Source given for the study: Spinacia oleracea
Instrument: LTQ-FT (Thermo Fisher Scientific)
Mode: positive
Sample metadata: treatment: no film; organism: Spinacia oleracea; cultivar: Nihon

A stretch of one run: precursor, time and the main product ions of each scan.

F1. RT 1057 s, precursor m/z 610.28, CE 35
174.17[2]; 192.27[4]; 195.18[18]; 224.24[4]; 236.26[8]; 336.09[3]; 337.25[3]; 348.24[2]; 365.25[16]; 366.25[6]; 368.14[11]; 369.18[3]; 380.17[3]; 397.22[100]; 398.25[31]; 404.17[2]; 434.20[3]; 435.49[2]; 436.13[12]; 437.23[3]; 448.15[99]; 449.18[28]; 577.25[26]; 578.34[10]; 591.18[2]; 592.34[3]

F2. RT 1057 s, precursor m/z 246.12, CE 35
118.19[7]; 119.24[9]; 129.30[5]; 133.21[6]; 149.18[6]; 168.05[5]; 171.11[11]; 172.11[13]; 174.11[5]; 180.31[13]; 189.29[20]; 190.20[5]; 195.48[5]; 200.20[8]; 201.97[13]; 204.06[100]; 205.00[21]; 211.12[5]; 216.97[17]; 218.16[32]; 221.87[69]; 222.84[13]; 225.81[5]; 228.12[46]; 229.03[6]; 233.71[5]; 236.65[12]; 237.64[10]

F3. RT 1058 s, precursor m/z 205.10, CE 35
188.07[100]

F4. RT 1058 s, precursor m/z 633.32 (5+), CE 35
584.93[7]; 591.51[8]; 593.98[17]; 596.23[9]; 597.41[58]; 603.30[8]; 605.41[6]; 607.09[13]; 610.77[16]; 614.56[12]; 615.81[6]; 619.45[7]; 621.03[20]; 713.48[21]; 717.89[85]; 720.87[6]; 729.84[8]; 730.82[8]; 734.58[7]; 738.27[7]; 741.72[11]; 742.40[7]; 744.88[9]; 745.73[14]; 746.48[100]; 749.12[9]; 763.07[10]; 769.57[8]

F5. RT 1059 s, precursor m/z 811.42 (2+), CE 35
308.15[3]; 439.18[3]; 666.15[28]; 666.90[5]; 679.73[30]; 680.44[54]; 681.41[4]; 722.61[15]; 723.43[7]; 727.60[5]; 728.34[3]; 736.63[100]; 737.44[23]; 788.08[14]; 788.82[7]; 793.18[5]; 794.03[8]; 994.37[4]; 995.44[3]; 1065.51[9]; 1066.38[7]; 1067.39[3]; 1164.51[18]; 1165.50[20]; 1166.49[4]; 1221.49[9]; 1222.50[8]; 1223.52[4]

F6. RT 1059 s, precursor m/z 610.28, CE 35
174.07[3]; 192.25[2]; 195.11[18]; 224.18[3]; 236.17[9]; 348.32[2]; 365.22[13]; 366.21[4]; 368.17[11]; 369.16[2]; 397.20[95]; 398.23[23]; 434.20[3]; 436.10[12]; 437.24[3]; 448.22[100]; 449.19[23]; 577.23[21]; 578.20[9]; 591.25[3]; 592.20[3]

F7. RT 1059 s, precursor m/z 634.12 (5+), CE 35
574.63[5]; 594.37[10]; 596.31[8]; 597.61[49]; 600.02[4]; 607.12[8]; 610.74[13]; 614.38[4]; 616.44[5]; 617.69[10]; 619.85[6]; 620.84[12]; 621.50[9]; 623.10[5]; 714.34[6]; 717.99[71]; 720.70[8]; 733.97[5]; 741.17[7]; 742.12[12]; 744.87[8]; 745.99[13]; 746.71[100]; 748.86[5]; 759.04[6]; 762.99[6]; 767.42[4]; 769.76[5]

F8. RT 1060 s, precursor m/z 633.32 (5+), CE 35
574.76[7]; 581.19[6]; 593.80[10]; 597.36[41]; 599.51[6]; 601.72[6]; 603.52[6]; 606.99[12]; 610.69[18]; 614.27[10]; 619.30[6]; 621.08[22]; 709.10[7]; 713.57[19]; 717.91[65]; 718.95[6]; 720.78[12]; 730.42[10]; 734.12[6]; 737.68[8]; 738.91[7]; 742.14[16]; 745.42[19]; 746.50[100]; 747.41[10]; 749.32[5]; 758.75[5]; 763.10[9]

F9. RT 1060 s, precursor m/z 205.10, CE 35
188.09[100]

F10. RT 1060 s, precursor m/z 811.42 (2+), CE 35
308.25[3]; 666.04[20]; 666.91[4]; 680.02[72]; 680.99[10]; 722.61[20]; 723.49[4]; 727.60[6]; 728.48[4]; 736.57[100]; 737.41[15]; 780.11[3]; 787.79[9]; 788.65[11]; 793.15[9]; 793.97[4]; 994.33[5]; 995.43[2]; 1065.40[9]; 1066.43[6]; 1067.38[2]; 1164.44[19]; 1165.45[13]; 1166.46[4]; 1221.48[9]; 1222.51[8]; 1223.50[3]

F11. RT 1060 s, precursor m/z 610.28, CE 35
174.18[3]; 195.13[18]; 224.17[2]; 236.17[8]; 336.24[2]; 365.21[15]; 366.30[5]; 368.25[11]; 380.24[2]; 397.27[100]; 398.27[21]; 434.19[3]; 436.06[13]; 437.19[3]; 448.15[98]; 449.22[23]; 577.19[21]; 578.23[6]; 591.27[2]; 592.26[2]

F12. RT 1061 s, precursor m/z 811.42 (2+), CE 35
439.23[3]; 456.10[3]; 666.10[22]; 667.04[5]; 671.47[4]; 680.07[67]; 680.91[17]; 722.44[10]; 723.05[12]; 727.72[8]; 728.44[5]; 736.59[100]; 737.38[25]; 788.10[15]; 788.88[6]; 793.22[6]; 794.02[3]; 994.30[3]; 995.50[4]; 1065.38[7]; 1066.39[7]; 1067.48[2]; 1164.42[18]; 1165.43[20]; 1166.47[6]; 1221.47[8]; 1222.47[10]; 1223.43[3]

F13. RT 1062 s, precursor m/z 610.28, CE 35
174.19[3]; 192.25[3]; 195.09[16]; 196.09[2]; 224.22[3]; 236.13[9]; 336.16[2]; 348.31[2]; 365.24[17]; 366.17[5]; 368.08[11]; 369.22[3]; 397.20[97]; 398.21[24]; 434.16[3]; 436.16[11]; 437.20[3]; 448.19[100]; 449.28[25]; 577.21[23]; 578.23[8]; 591.21[2]; 592.15[3]

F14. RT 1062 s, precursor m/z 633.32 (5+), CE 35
574.48[6]; 593.86[19]; 596.31[10]; 597.45[56]; 607.06[8]; 610.34[10]; 611.08[7]; 617.48[9]; 619.43[12]; 620.74[8]; 622.78[6]; 706.34[6]; 713.46[16]; 717.93[79]; 721.07[10]; 726.39[10]; 730.64[13]; 734.48[9]; 737.92[7]; 738.74[6]; 741.08[9]; 742.08[8]; 745.31[13]; 746.59[100]; 749.22[7]; 763.51[7]; 767.55[5]; 769.46[9]

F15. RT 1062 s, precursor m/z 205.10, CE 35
188.08[100]

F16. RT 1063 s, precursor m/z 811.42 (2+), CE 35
308.22[4]; 439.27[2]; 538.26[3]; 665.75[12]; 666.48[15]; 680.01[68]; 680.96[12]; 722.28[8]; 722.93[14]; 727.60[5]; 728.41[3]; 736.53[100]; 737.46[14]; 788.00[17]; 788.84[3]; 792.79[4]; 793.53[9]; 994.36[5]; 995.37[4]; 1065.49[11]; 1066.42[7]; 1067.38[2]; 1164.45[20]; 1165.45[16]; 1166.41[3]; 1221.47[11]; 1222.51[7]; 1223.52[2]

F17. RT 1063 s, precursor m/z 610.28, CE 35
174.17[4]; 192.17[3]; 195.16[18]; 224.08[3]; 236.18[10]; 336.26[3]; 337.29[2]; 348.25[3]; 365.21[16]; 366.34[5]; 368.34[11]; 369.30[3]; 397.22[100]; 398.22[25]; 404.29[2]; 434.20[3]; 436.13[14]; 437.20[3]; 448.17[96]; 449.16[23]; 577.21[26]; 578.28[11]; 591.34[3]; 592.26[4]

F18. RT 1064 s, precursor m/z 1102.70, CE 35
339.19[4]; 340.22[3]; 485.29[13]; 486.35[21]; 504.16[7]; 505.22[7]; 536.39[6]; 598.20[4]; 607.47[9]; 608.32[10]; 632.15[4]; 647.33[24]; 648.34[27]; 665.21[81]; 666.30[100]; 746.41[6]; 834.51[4]; 874.35[4]; 892.30[7]; 893.27[6]; 917.31[4]; 923.58[3]; 971.45[6]; 989.35[6]; 1043.18[4]; 1044.30[27]; 1074.51[3]; 1084.48[42]

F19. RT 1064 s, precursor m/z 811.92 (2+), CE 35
308.18[4]; 666.20[23]; 666.99[15]; 680.19[73]; 680.97[44]; 723.00[30]; 723.99[3]; 727.73[3]; 728.44[7]; 736.74[100]; 737.47[66]; 780.24[3]; 788.52[18]; 789.48[5]; 793.67[14]; 794.49[4]; 994.33[4]; 995.36[7]; 1065.47[5]; 1066.43[11]; 1067.41[5]; 1137.57[3]; 1164.38[13]; 1165.48[27]; 1166.45[14]; 1221.47[6]; 1222.48[17]; 1223.44[9]

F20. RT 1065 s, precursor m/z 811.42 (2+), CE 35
308.24[4]; 421.22[3]; 538.29[3]; 666.03[31]; 666.97[8]; 671.39[5]; 679.81[70]; 680.56[51]; 681.39[3]; 722.56[27]; 723.49[6]; 727.71[13]; 736.28[83]; 737.10[100]; 788.09[28]; 788.91[6]; 792.74[3]; 793.54[14]; 994.38[6]; 995.42[4]; 1065.34[15]; 1066.40[10]; 1164.48[30]; 1165.49[21]; 1166.49[7]; 1221.40[14]; 1222.47[13]; 1223.57[5]

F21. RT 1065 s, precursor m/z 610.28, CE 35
174.15[3]; 195.06[19]; 224.19[4]; 236.15[9]; 348.31[2]; 365.21[15]; 366.28[5]; 368.20[10]; 369.19[2]; 397.13[99]; 398.21[24]; 404.22[2]; 434.23[4]; 436.18[10]; 448.15[100]; 449.13[23]; 577.19[22]; 578.27[8]; 591.23[3]; 592.24[4]

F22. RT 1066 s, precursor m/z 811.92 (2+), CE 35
308.28[3]; 665.96[7]; 666.63[16]; 667.38[2]; 672.04[3]; 680.20[48]; 680.99[25]; 723.05[17]; 727.78[3]; 728.54[5]; 736.93[100]; 737.90[7]; 788.27[9]; 788.97[9]; 793.68[8]; 994.33[3]; 995.43[4]; 1065.55[5]; 1066.48[7]; 1067.47[2]; 1164.56[9]; 1165.48[15]; 1166.47[7]; 1221.66[6]; 1222.50[9]; 1223.42[4]

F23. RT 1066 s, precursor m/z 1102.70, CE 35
339.26[4]; 340.18[4]; 391.25[4]; 485.23[17]; 486.24[14]; 487.26[5]; 504.37[4]; 505.46[7]; 514.19[5]; 535.89[5]; 599.40[6]; 607.09[9]; 608.33[8]; 616.91[3]; 633.36[5]; 647.23[16]; 648.30[19]; 665.21[63]; 666.32[100]; 746.32[3]; 860.45[3]; 891.33[3]; 892.28[10]; 893.17[6]; 971.46[5]; 989.41[7]; 1044.19[42]; 1084.45[35]

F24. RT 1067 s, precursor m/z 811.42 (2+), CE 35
308.16[5]; 456.29[3]; 538.30[3]; 666.06[37]; 666.93[5]; 680.05[100]; 681.01[16]; 722.62[24]; 723.40[5]; 727.96[9]; 736.25[72]; 737.07[94]; 787.73[13]; 788.33[13]; 788.94[4]; 793.17[9]; 793.97[5]; 994.31[7]; 995.41[6]; 1065.44[13]; 1066.37[8]; 1067.49[3]; 1164.43[27]; 1165.42[21]; 1166.47[6]; 1221.47[16]; 1222.51[14]; 1223.55[3]

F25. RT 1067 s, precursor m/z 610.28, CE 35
174.12[3]; 192.11[2]; 195.20[18]; 224.22[3]; 236.22[9]; 365.13[14]; 366.22[5]; 368.13[12]; 369.32[3]; 397.21[96]; 398.18[25]; 434.28[2]; 436.16[15]; 437.14[2]; 448.20[100]; 449.15[22]; 577.23[26]; 578.31[9]; 591.21[3]; 592.26[4]

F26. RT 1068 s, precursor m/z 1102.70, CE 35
339.22[3]; 391.31[3]; 392.36[3]; 485.27[14]; 486.29[23]; 487.24[4]; 504.36[4]; 505.14[6]; 514.28[4]; 598.21[4]; 599.53[4]; 607.17[9]; 608.31[11]; 647.25[18]; 648.34[23]; 665.26[77]; 666.27[100]; 745.85[3]; 835.60[2]; 892.33[7]; 893.14[11]; 971.39[6]; 989.54[6]; 1043.60[7]; 1044.29[23]; 1074.19[4]; 1083.65[4]; 1084.60[33]

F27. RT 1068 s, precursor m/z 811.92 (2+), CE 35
308.19[4]; 666.47[33]; 667.43[3]; 672.04[3]; 680.18[69]; 680.95[34]; 723.02[24]; 727.75[3]; 728.54[7]; 736.72[100]; 737.43[51]; 780.07[3]; 788.49[25]; 789.40[2]; 793.62[9]; 794.34[4]; 994.38[4]; 995.32[6]; 1065.40[6]; 1066.38[10]; 1067.38[4]; 1164.48[14]; 1165.42[24]; 1166.45[12]; 1167.43[3]; 1221.58[6]; 1222.49[12]; 1223.44[7]

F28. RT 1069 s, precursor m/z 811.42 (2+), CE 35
666.19[18]; 667.07[7]; 671.20[3]; 671.91[2]; 680.12[75]; 680.96[20]; 722.74[21]; 723.61[5]; 727.80[6]; 728.95[2]; 736.66[100]; 737.50[28]; 780.48[2]; 788.40[15]; 793.61[10]; 794.67[4]; 994.22[4]; 995.54[3]; 1065.32[6]; 1066.34[10]; 1067.42[3]; 1137.51[3]; 1164.51[13]; 1165.47[19]; 1166.53[5]; 1221.57[7]; 1222.55[12]; 1223.64[4]

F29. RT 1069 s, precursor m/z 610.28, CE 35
174.22[3]; 195.22[19]; 196.15[2]; 224.21[3]; 236.18[12]; 336.08[3]; 348.13[2]; 365.20[13]; 366.28[5]; 368.17[13]; 380.16[2]; 397.22[98]; 398.23[28]; 413.50[2]; 434.19[3]; 436.12[14]; 437.19[3]; 448.21[100]; 449.22[24]; 577.24[22]; 578.24[9]; 591.24[3]; 592.29[2]

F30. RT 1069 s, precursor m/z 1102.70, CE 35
339.27[7]; 340.35[6]; 392.29[3]; 484.73[7]; 485.40[15]; 486.30[23]; 503.91[3]; 504.92[4]; 514.40[4]; 536.25[4]; 607.28[9]; 608.30[12]; 619.86[3]; 647.27[20]; 648.23[27]; 665.19[89]; 666.29[100]; 713.38[3]; 745.26[3]; 746.25[5]; 834.68[9]; 893.26[11]; 971.36[9]; 989.29[5]; 1043.40[7]; 1044.41[23]; 1074.61[4]; 1084.53[35]

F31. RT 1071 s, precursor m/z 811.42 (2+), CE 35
308.16[3]; 665.71[8]; 666.47[19]; 672.09[3]; 680.07[65]; 680.95[12]; 722.70[17]; 723.45[3]; 727.94[3]; 736.71[100]; 737.86[3]; 788.15[10]; 788.84[5]; 793.45[8]; 994.49[3]; 995.44[2]; 1065.39[7]; 1066.40[7]; 1164.40[12]; 1165.41[17]; 1166.38[3]; 1221.41[6]; 1222.51[9]; 1223.55[3]

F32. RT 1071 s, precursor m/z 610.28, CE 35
174.14[3]; 192.20[2]; 195.11[19]; 196.17[2]; 224.14[3]; 236.14[10]; 336.26[3]; 348.20[2]; 365.26[15]; 366.26[5]; 368.14[12]; 380.31[2]; 397.22[96]; 398.24[26]; 434.15[3]; 435.38[2]; 436.16[12]; 437.15[3]; 448.18[100]; 449.30[24]; 577.27[25]; 578.28[7]; 591.22[3]; 592.23[2]

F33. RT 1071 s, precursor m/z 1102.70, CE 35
338.98[5]; 357.13[4]; 391.31[3]; 392.20[2]; 485.18[8]; 486.25[17]; 487.29[7]; 504.35[6]; 514.49[3]; 536.37[3]; 580.22[2]; 598.41[4]; 607.14[8]; 608.27[6]; 647.35[18]; 648.30[32]; 665.18[60]; 666.25[100]; 745.30[3]; 746.27[3]; 835.19[2]; 875.46[3]; 892.32[9]; 893.34[12]; 971.38[5]; 989.29[8]; 1044.36[29]; 1084.45[40]

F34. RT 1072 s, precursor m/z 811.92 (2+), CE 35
308.20[4]; 666.16[24]; 666.96[17]; 671.62[4]; 680.19[62]; 680.90[62]; 722.71[21]; 723.59[16]; 728.06[9]; 736.73[100]; 737.49[92]; 788.30[13]; 788.91[18]; 793.60[11]; 794.52[4]; 994.44[4]; 995.42[5]; 996.35[4]; 1065.31[6]; 1066.37[13]; 1067.45[9]; 1164.55[15]; 1165.48[25]; 1166.50[17]; 1167.52[4]; 1221.44[6]; 1222.44[16]; 1223.48[9]

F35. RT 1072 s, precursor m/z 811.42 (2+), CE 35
308.27[4]; 657.31[3]; 666.04[22]; 666.98[3]; 679.74[36]; 680.46[46]; 681.52[2]; 722.64[16]; 723.56[3]; 727.50[6]; 728.30[3]; 736.55[100]; 737.37[18]; 787.75[8]; 788.52[8]; 793.17[9]; 793.89[4]; 994.36[4]; 995.43[3]; 1065.37[9]; 1066.41[7]; 1136.45[3]; 1164.47[21]; 1165.47[14]; 1166.42[5]; 1221.46[9]; 1222.49[8]; 1223.51[3]

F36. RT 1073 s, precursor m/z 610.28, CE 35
174.10[3]; 192.17[2]; 195.07[18]; 224.09[3]; 236.20[9]; 348.14[2]; 365.17[14]; 366.24[4]; 368.28[11]; 369.28[3]; 380.20[2]; 397.20[100]; 398.27[26]; 434.35[3]; 436.11[15]; 437.14[3]; 448.20[99]; 449.25[24]; 577.22[22]; 578.34[7]; 591.20[2]; 592.16[3]

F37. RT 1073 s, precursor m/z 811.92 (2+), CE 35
308.23[5]; 666.11[26]; 666.94[21]; 671.53[5]; 680.13[68]; 680.92[64]; 722.99[31]; 723.96[5]; 727.70[5]; 728.34[7]; 728.96[6]; 736.66[95]; 737.42[100]; 788.59[31]; 793.69[16]; 794.53[6]; 994.37[4]; 995.43[6]; 1065.39[5]; 1066.41[13]; 1067.44[7]; 1164.42[15]; 1165.41[30]; 1166.39[19]; 1167.45[4]; 1221.39[7]; 1222.48[17]; 1223.45[11]

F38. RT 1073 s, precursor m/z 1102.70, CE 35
339.12[7]; 357.36[5]; 391.17[4]; 485.29[19]; 486.18[18]; 487.23[9]; 504.25[8]; 505.21[6]; 515.20[4]; 537.02[3]; 598.37[4]; 607.16[16]; 608.25[15]; 637.92[3]; 647.34[20]; 648.26[30]; 665.22[79]; 666.16[100]; 746.28[4]; 834.77[5]; 874.40[4]; 875.37[4]; 892.47[5]; 893.43[5]; 989.38[5]; 1043.46[5]; 1044.42[34]; 1084.46[41]

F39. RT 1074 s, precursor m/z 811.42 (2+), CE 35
308.16[4]; 665.73[9]; 666.50[18]; 680.06[68]; 680.91[15]; 722.30[7]; 722.99[16]; 727.57[6]; 728.43[4]; 736.60[100]; 737.41[27]; 780.46[2]; 787.70[6]; 788.47[15]; 793.14[6]; 793.77[4]; 994.41[4]; 995.37[4]; 1065.44[8]; 1066.41[8]; 1067.36[2]; 1164.44[19]; 1165.43[18]; 1166.42[3]; 1221.46[8]; 1222.42[10]; 1223.48[4]

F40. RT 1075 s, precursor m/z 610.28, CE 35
174.19[3]; 192.18[2]; 195.10[17]; 196.15[2]; 224.16[3]; 236.25[9]; 336.18[2]; 365.24[13]; 366.16[5]; 368.13[10]; 369.28[2]; 397.18[99]; 398.23[25]; 413.21[3]; 434.32[3]; 436.22[12]; 437.23[2]; 448.17[100]; 449.22[23]; 577.18[25]; 578.21[9]; 591.26[2]; 592.19[3]

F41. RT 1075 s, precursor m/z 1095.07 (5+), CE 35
490.94[11]; 598.06[11]; 798.10[9]; 980.53[16]; 981.58[12]; 1060.15[8]; 1284.24[14]; 1297.30[9]; 1321.93[8]; 1322.74[23]; 1331.67[8]; 1335.00[21]; 1336.06[29]; 1339.45[21]; 1340.20[100]; 1358.95[9]; 1417.72[8]; 1420.49[24]; 1421.29[14]; 1426.16[14]; 1426.85[84]; 1427.61[16]; 1454.00[10]; 1459.36[8]; 1460.09[36]; 1479.82[13]; 1870.58[15]; 1939.64[10]

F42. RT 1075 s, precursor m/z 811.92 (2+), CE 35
308.18[4]; 666.18[22]; 666.94[16]; 680.41[100]; 681.39[12]; 722.78[15]; 723.46[17]; 728.05[8]; 736.73[95]; 737.47[75]; 780.13[3]; 788.60[28]; 789.45[3]; 793.28[3]; 794.07[12]; 994.41[4]; 995.39[5]; 1065.48[7]; 1066.39[11]; 1067.40[4]; 1164.46[10]; 1165.47[26]; 1166.43[14]; 1167.41[3]; 1221.57[6]; 1222.51[14]; 1223.53[8]; 1224.47[3]

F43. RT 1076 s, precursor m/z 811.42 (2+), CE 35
439.23[3]; 533.45[3]; 666.08[21]; 667.14[4]; 671.04[3]; 679.73[31]; 680.41[50]; 681.41[4]; 722.68[20]; 723.47[5]; 727.59[6]; 728.70[2]; 736.55[100]; 737.43[28]; 780.20[3]; 788.05[13]; 788.80[4]; 793.18[8]; 793.84[3]; 994.31[5]; 995.43[3]; 1065.33[9]; 1066.31[7]; 1164.40[17]; 1165.50[17]; 1166.51[5]; 1221.44[10]; 1222.48[12]

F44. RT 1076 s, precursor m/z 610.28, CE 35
174.14[3]; 192.24[2]; 195.11[19]; 196.13[3]; 224.21[3]; 236.17[10]; 336.20[2]; 348.26[2]; 365.19[15]; 366.25[6]; 368.15[11]; 369.20[3]; 397.24[96]; 398.29[26]; 413.23[2]; 434.20[3]; 436.05[14]; 437.17[2]; 448.17[100]; 449.19[23]; 577.21[24]; 578.24[9]; 592.24[3]

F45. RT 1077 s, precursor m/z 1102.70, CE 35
339.06[5]; 340.21[3]; 357.46[4]; 391.14[4]; 485.22[13]; 486.30[22]; 487.31[4]; 504.19[5]; 505.20[4]; 514.24[4]; 607.32[6]; 608.17[10]; 633.33[3]; 647.15[17]; 648.16[26]; 665.29[58]; 666.32[100]; 834.28[3]; 835.59[3]; 875.29[6]; 876.38[3]; 892.41[6]; 893.39[9]; 970.41[3]; 971.34[6]; 1043.67[5]; 1044.41[24]; 1084.53[32]

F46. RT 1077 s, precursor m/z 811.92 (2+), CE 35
308.23[4]; 538.46[3]; 666.14[20]; 666.95[14]; 671.53[4]; 680.20[72]; 680.97[41]; 722.97[24]; 727.69[7]; 728.55[5]; 736.72[100]; 737.44[62]; 788.21[13]; 788.89[15]; 793.53[10]; 794.34[8]; 994.46[3]; 995.37[5]; 1065.39[8]; 1066.45[12]; 1067.56[4]; 1164.45[12]; 1165.46[24]; 1166.43[13]; 1167.54[5]; 1221.48[6]; 1222.47[14]; 1223.41[8]

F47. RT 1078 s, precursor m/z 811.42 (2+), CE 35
308.09[3]; 439.13[2]; 538.28[2]; 666.09[18]; 666.87[6]; 680.08[59]; 680.88[15]; 722.31[5]; 723.17[15]; 727.59[5]; 728.52[3]; 736.57[100]; 737.36[23]; 788.16[17]; 789.01[4]; 792.65[3]; 793.55[10]; 994.47[4]; 995.42[4]; 1065.38[7]; 1066.47[7]; 1067.55[2]; 1164.45[14]; 1165.46[17]; 1166.51[5]; 1221.67[7]; 1222.55[10]; 1223.63[3]

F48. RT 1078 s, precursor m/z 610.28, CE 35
174.17[3]; 195.11[18]; 224.14[3]; 236.10[8]; 336.27[3]; 365.21[14]; 366.22[4]; 368.19[10]; 369.30[3]; 397.20[95]; 398.30[24]; 434.11[3]; 436.04[12]; 437.08[2]; 448.14[100]; 449.15[23]; 577.20[22]; 578.24[9]; 592.25[3]

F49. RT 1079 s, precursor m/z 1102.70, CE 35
339.25[5]; 357.20[3]; 391.23[7]; 485.29[17]; 486.27[22]; 487.20[5]; 504.16[5]; 515.25[4]; 607.26[10]; 608.18[11]; 632.19[6]; 647.21[29]; 648.34[35]; 665.21[76]; 666.25[100]; 746.40[6]; 834.61[4]; 835.40[6]; 874.54[5]; 875.18[3]; 892.29[6]; 893.26[9]; 971.02[4]; 971.66[4]; 1044.17[37]; 1044.81[3]; 1074.49[7]; 1084.51[44]

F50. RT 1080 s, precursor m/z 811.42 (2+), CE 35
308.24[4]; 665.74[12]; 666.55[14]; 680.09[71]; 681.03[8]; 722.56[18]; 723.48[4]; 727.59[6]; 728.44[3]; 736.56[100]; 737.46[18]; 788.04[17]; 788.84[4]; 792.56[2]; 793.58[8]; 994.34[5]; 995.36[3]; 1065.38[10]; 1066.40[6]; 1164.41[20]; 1165.47[16]; 1166.45[6]; 1221.48[9]; 1222.51[8]; 1223.51[2]

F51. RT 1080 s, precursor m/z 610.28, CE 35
174.12[3]; 192.29[3]; 195.10[18]; 196.18[2]; 224.25[3]; 236.13[10]; 336.25[2]; 365.20[12]; 366.20[4]; 368.21[12]; 369.29[2]; 397.22[98]; 398.24[25]; 434.21[4]; 436.11[13]; 437.12[3]; 448.16[100]; 449.15[23]; 577.18[24]; 578.23[9]; 591.22[2]; 592.19[4]
